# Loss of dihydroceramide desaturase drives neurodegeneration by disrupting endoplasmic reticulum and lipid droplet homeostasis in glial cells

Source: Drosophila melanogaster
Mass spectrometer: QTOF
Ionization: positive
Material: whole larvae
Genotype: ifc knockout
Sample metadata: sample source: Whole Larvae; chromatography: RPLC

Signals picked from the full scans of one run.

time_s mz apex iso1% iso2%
1418 871.716 2.3e3 63 -
1419 894.848 6.8e3 63 22
1419 829.725 6.2e3 51 17
1419 855.741 6.2e3 67 20
1419 908.863 9.4e3 66 -
1419 934.879 9.3e3 64 -
1419 845.700 1.8e3 - -
1419 898.734 1.6e3 - -
1420 972.895 4.3e3 76 -
1420 929.830 1.9e3 71 -
1420 97.064 1.4e3 - -
1420 960.895 8.2e3 69 29
1420 881.757 7.1e3 62 22
1420 923.746 2.2e3 73 -
1421 986.911 6.4e3 79 31
1421 907.772 6.2e3 68 23
1421 946.879 6.1e3 63 -
1421 897.731 2.3e3 - -
1423 415.213 1.4e3 - -
1423 258.279 1.4e3 - -
1423 424.364 1.5e3 - -
1425 843.741 1.9e3 - -
1426 864.801 3.5e3 81 -
1426 388.262 1.5e3 - -
1427 838.785 8.0e3 65 21
1429 123.086 2.2e3 - -
1429 890.816 1.9e3 75 -
1430 540.535 1.5e3 - -
1435 922.879 5.4e3 63 23
1435 857.755 3.7e3 56 -
1436 936.894 7.7e3 64 26
1436 948.895 3.3e3 - -
1436 962.910 4.2e3 71 28
1436 909.787 2.4e3 74 -
1436 883.772 2.3e3 70 -
1436 420.321 2.0e3 - -
1436 930.846 1.8e3 - -
1437 988.926 4.3e3 72 34
1437 974.910 3.1e3 61 -
1437 949.899 2.4e3 - -
1437 931.848 1.9e3 - -
1438 778.764 1.4e3 - -
1442 866.816 4.5e3 52 -
1444 93.037 1.5e3 - -
1446 129.102 1.4e3 - -
1448 92.012 1.5e3 - -
1449 976.926 1.5e3 89 -
1450 950.910 5.1e3 59 -
1450 885.788 3.1e3 80 -
1450 964.926 7.1e3 66 30
1450 906.848 6.3e3 72 -
1450 388.262 1.7e3 - -
1451 990.943 2.0e3 77 -
1452 932.864 2.7e3 59 -
1453 958.878 1.4e3 - -
1453 59.060 1.6e3 - -
1453 96.068 1.4e3 - -
1454 806.796 1.9e3 - -
1457 894.848 4.0e3 - -
1459 381.241 1.4e3 - -
1461 123.087 2.0e3 - -
1461 432.287 1.4e3 - -
1463 992.957 6.9e3 72 26
1463 978.942 5.1e3 61 26
1463 913.818 2.9e3 69 -
1463 935.880 2.4e3 - -
1465 960.894 1.9e3 84 54
1465 934.879 2.5e3 - -
1467 834.827 2.2e3 63 -
1468 369.351 2.6e3 - -
1470 922.879 3.6e3 60 -
1471 948.895 1.4e3 87 -
1472 540.447 1.5e3 - -
1474 432.284 1.5e3 - -
1474 213.191 1.5e3 - -
1476 1020.988 1.6e3 76 -
1476 1006.973 1.6e3 - -
1477 936.895 4.7e3 67 26
1477 962.910 1.7e3 74 -
1479 448.329 1.4e3 - -
1480 123.086 2.2e3 - -
1481 862.858 3.2e3 51 -
1481 92.012 1.5e3 - -
1482 74.096 1.5e3 - -
1482 950.910 2.6e3 71 -
1486 556.442 1.5e3 - -
1486 97.065 1.5e3 - -
1487 402.284 1.5e3 - -
1489 964.926 2.5e3 71 -
1489 395.257 1.7e3 - -
1490 123.088 2.1e3 - -
1492 476.312 1.4e3 - -
1493 92.012 1.5e3 - -
1495 890.889 4.8e3 65 21
1497 118.086 1.7e3 - -
1498 59.060 2.0e3 - -
1502 992.957 1.8e3 52 -
1502 92.012 1.4e3 - -
1503 246.243 1.5e3 - -
1506 432.285 1.4e3 - -
1506 344.233 1.5e3 - -
1507 74.096 1.5e3 - -
1507 572.487 1.5e3 - -
1508 275.278 1.6e3 - -
1508 446.311 1.4e3 - -
1508 96.068 1.4e3 - -
1511 123.088 3.0e3 - -
1514 368.262 1.4e3 - -
1515 432.286 1.7e3 - -
1515 123.088 2.1e3 - -
1516 1020.989 1.4e3 71 -
1516 415.213 1.4e3 - -
1519 230.064 1.5e3 - -
1520 138.128 1.5e3 - -
1523 92.012 1.7e3 - -
1528 276.196 1.4e3 - -
1530 572.487 1.4e3 - -
1532 388.262 1.4e3 - -
1540 96.068 1.5e3 - -
1548 283.174 1.4e3 - -
1549 432.285 1.6e3 - -
1550 123.088 2.3e3 - -
1553 74.096 1.4e3 - -
1556 681.490 1.4e3 - -
1560 388.262 1.7e3 - -
1560 59.060 1.5e3 - -
1560 275.278 1.4e3 - -
1561 124.077 1.4e3 - -
1566 283.175 1.4e3 - -
1570 415.213 1.4e3 - -
1574 123.090 2.4e3 - -
1581 93.037 1.4e3 - -
1590 92.012 1.5e3 - -
1595 123.089 1.9e3 - -
1598 395.256 1.3e3 - -
1601 520.337 1.4e3 - -
1603 123.086 2.1e3 - -
1604 92.012 1.5e3 - -
